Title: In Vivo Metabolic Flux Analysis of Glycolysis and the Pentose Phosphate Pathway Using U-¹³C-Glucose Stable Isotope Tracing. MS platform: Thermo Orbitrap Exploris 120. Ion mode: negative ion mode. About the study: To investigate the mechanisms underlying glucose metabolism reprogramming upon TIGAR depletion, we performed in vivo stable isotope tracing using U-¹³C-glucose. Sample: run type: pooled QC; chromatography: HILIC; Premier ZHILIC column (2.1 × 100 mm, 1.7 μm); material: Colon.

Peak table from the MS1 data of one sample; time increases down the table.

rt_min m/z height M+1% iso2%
0.35 473.2824 7.3e7 32 6
0.35 489.2774 3.4e6 27 -
0.35 573.2077 3.4e6 40 9
0.35 374.2447 3.3e7 24 3
0.35 437.2907 1.2e7 27 4
0.35 465.3042 8.7e6 32 -
0.35 205.1597 5.7e6 14 -
0.35 965.4273 5.0e6 63 -
0.35 439.3068 3.3e6 32 -
0.35 413.2909 2.8e6 23 -
0.35 415.3066 2.7e6 28 -
0.35 848.5339 1.9e6 - -
0.35 461.2907 1.9e6 - -
0.36 865.5020 1.6e7 55 -
0.36 841.5017 5.0e6 51 -
0.36 819.5165 3.9e6 59 -
0.36 221.1547 3.8e6 - -
0.36 843.5160 3.6e6 45 -
0.36 238.0370 2.8e6 - -
0.36 233.1547 2.5e6 - -
0.36 357.2798 1.1e7 30 -
0.36 359.2957 8.5e6 28 -
0.36 333.2807 8.3e6 29 -
0.36 339.1997 7.4e6 26 -
0.36 817.5020 6.9e6 48 -
0.36 355.2641 5.3e6 34 -
0.36 337.3113 2.8e6 - -
0.36 793.5019 2.7e6 - -
0.36 208.0263 2.4e6 - -
0.36 335.2957 2.2e6 - -
0.36 297.0471 2.1e6 - -
0.36 311.2955 2.0e6 - -
0.36 656.5002 1.9e6 - -
0.37 331.2642 1.7e8 22 2
0.37 307.2643 3.2e7 22 4
0.37 309.2798 1.5e7 24 -
0.37 223.0283 1.4e7 - -
0.37 325.1841 1.0e7 21 -
0.37 295.2641 3.7e6 - -
0.37 239.0597 3.7e6 - -
0.37 293.1789 3.1e6 - -
0.37 224.0278 2.5e6 - -
0.37 373.0452 2.1e6 - -
0.37 283.2641 1.0e8 19 4
0.37 329.2488 8.0e7 24 -
0.37 840.5751 5.4e6 - -
0.37 427.1580 3.7e6 - -
0.38 327.2329 3.0e8 24 -
0.38 305.2485 2.6e8 22 2
0.38 403.1580 2.2e6 - -
0.38 769.5014 2.0e6 - -
0.38 866.5881 1.9e6 - -
0.38 281.2485 5.9e8 20 5
0.38 265.1478 8.1e6 - -
0.38 747.5164 4.6e6 62 -
0.38 269.2486 3.9e6 - -
0.39 303.2329 5.3e8 21 -
0.39 311.1685 9.9e6 23 -
0.39 259.2430 7.1e6 24 -
0.39 120.0316 4.5e6 - -
0.39 229.1961 2.2e6 - -
0.39 256.2277 2.1e6 - -
0.40 279.2329 6.0e8 19 -
0.40 255.2329 3.5e8 18 -
0.40 277.2172 2.8e7 17 17
0.40 301.2172 9.4e6 - -
0.40 267.2328 6.8e6 21 -
0.40 335.1105 2.4e6 - -
0.40 249.1498 1.9e6 - -
0.40 202.0788 6.9e7 10 -
0.40 203.0868 3.8e7 - -
0.40 201.0710 1.4e7 - -
0.40 203.0741 4.9e6 - -
0.40 816.5748 3.9e6 48 -
0.40 388.2524 3.7e6 - -
0.40 410.2368 2.8e6 - -
0.40 434.2370 2.1e6 - -
0.41 297.1529 3.1e6 - -
0.42 253.2172 8.4e7 19 -
0.42 407.2568 5.5e6 - -
0.42 257.2395 5.4e6 - -
0.42 435.2879 3.3e6 - -
0.42 299.0263 2.8e6 - -
0.42 437.3036 2.3e6 - -
0.42 302.2206 2.2e6 - -
0.42 227.2016 3.1e7 17 -
0.42 241.2173 9.0e6 15 -
0.42 362.2371 3.9e6 - -
0.42 251.2018 2.6e6 - -
0.42 249.1861 2.0e6 - -
0.43 319.2278 7.6e6 23 -
0.43 299.2591 6.6e6 20 -
0.43 225.1859 6.1e6 14 -
0.43 409.2725 5.1e6 - -
0.43 423.2515 2.7e6 - -
0.43 168.9893 2.3e6 - -
0.43 321.2434 1.9e6 - -
0.44 171.1390 4.1e6 - -
0.44 841.5783 2.6e6 - -
0.44 377.0698 2.0e6 - -
0.44 386.2369 1.8e6 - -
0.44 295.2277 8.5e6 - -
0.44 271.2278 7.3e6 - -
0.44 297.2435 6.0e6 20 -
0.44 223.1703 4.7e6 - -
0.44 453.3010 2.9e6 - -
0.44 269.1310 2.4e6 - -
0.44 293.2122 2.0e6 - -
0.44 93.0206 1.9e6 - -
0.45 269.2122 5.6e6 19 -
0.45 199.1703 5.6e6 14 -
0.46 842.5887 2.4e6 - -
0.46 279.1966 4.5e6 22 -
0.48 241.0731 4.4e6 14 -
0.48 118.9926 1.2e7 - -
0.48 455.3167 5.0e6 38 -
0.48 162.9824 4.5e6 - -
0.48 375.2903 2.8e6 32 -
0.49 171.1390 3.8e6 11 -
0.49 241.1809 3.7e6 15 -
0.49 225.0075 2.9e6 - -
0.49 215.0019 2.8e6 - -
0.49 552.2731 1.9e6 - -
0.49 293.1758 5.5e6 20 -
0.49 528.2730 5.4e6 29 7
0.49 236.1054 2.3e6 17 -
0.50 116.9285 5.4e6 - -
0.50 239.1652 3.4e6 12 -
0.52 857.5180 2.0e6 - -
0.52 582.3774 6.3e7 34 6
0.52 187.0070 3.9e7 7 4
0.52 555.2730 7.4e6 32 -
0.52 508.3407 5.6e6 - -
0.52 602.3462 3.2e6 36 -
0.52 885.5490 2.8e6 54 21
0.52 565.3625 2.3e6 - -
0.52 608.3931 2.0e6 - -
0.53 333.2071 5.0e6 17 -
0.53 511.3042 3.2e6 24 -
0.53 531.2726 2.7e6 27 -
0.54 157.1234 8.3e6 10 -
0.54 120.0316 3.3e6 - -
0.54 93.0206 1.8e6 - -
0.54 509.2883 4.8e6 31 -
0.54 507.2727 4.0e6 34 -
0.54 213.1496 3.3e6 - -
0.55 554.3461 2.0e8 29 6
0.55 483.2727 3.9e7 24 5
0.55 580.3618 2.8e7 34 -
0.55 462.2989 2.4e7 25 -
0.55 578.3462 1.2e7 29 -
0.55 464.3149 7.8e6 25 -
0.55 537.3310 7.8e6 25 7
0.55 568.3620 4.2e6 31 -
0.55 506.3251 4.0e6 28 -
0.56 436.2832 2.6e7 23 -
0.56 552.3307 6.6e6 28 -
0.56 500.2782 6.4e6 32 -
0.56 206.0856 5.1e6 - -
0.56 540.3304 4.6e6 25 4
0.56 524.2780 3.9e6 21 -
0.56 504.3094 2.6e6 30 -
0.56 460.2832 2.5e6 35 -
0.56 143.1077 2.1e6 - -
0.56 172.9913 6.7e7 7 5
0.56 480.3095 5.7e7 27 5
0.56 526.3148 3.9e6 28 42
0.56 209.1547 3.3e6 - -
0.56 471.3115 3.1e6 35 -
0.56 389.2695 2.7e6 38 -
0.56 466.2938 2.2e6 27 -
0.57 478.2938 4.4e7 27 -
0.57 452.2782 3.8e7 22 4
0.57 476.2781 5.6e6 29 -
0.57 351.2176 4.1e6 - -
0.57 450.2626 3.8e6 24 -
0.57 134.0472 3.4e6 - -
0.57 315.1966 2.7e6 - -
0.57 296.0822 2.1e6 - -
0.57 391.2853 2.5e7 27 4
0.59 188.0386 1.4e7 9 5
0.60 188.9863 3.2e6 - -
0.60 112.9856 1.9e6 - -
0.61 242.1761 2.6e6 15 -
0.70 241.0829 2.2e6 - -
0.75 120.0316 2.3e6 - -
0.84 111.0200 4.3e7 5 1
0.84 116.9285 1.3e7 - -
0.84 606.3521 2.0e6 34 8
0.86 120.0315 2.1e6 - -
0.86 157.9009 4.3e6 - -
0.86 232.8591 2.2e6 - -
1.03 212.0023 4.4e6 9 6
1.13 183.0662 9.3e7 10 1
1.13 139.0764 7.5e6 10 -
1.16 120.0315 1.8e6 - -
1.17 175.0182 2.5e6 5 5
1.20 134.0472 1.9e7 6 -
1.21 366.0145 2.8e6 20 4
1.22 266.0894 9.7e6 11 1
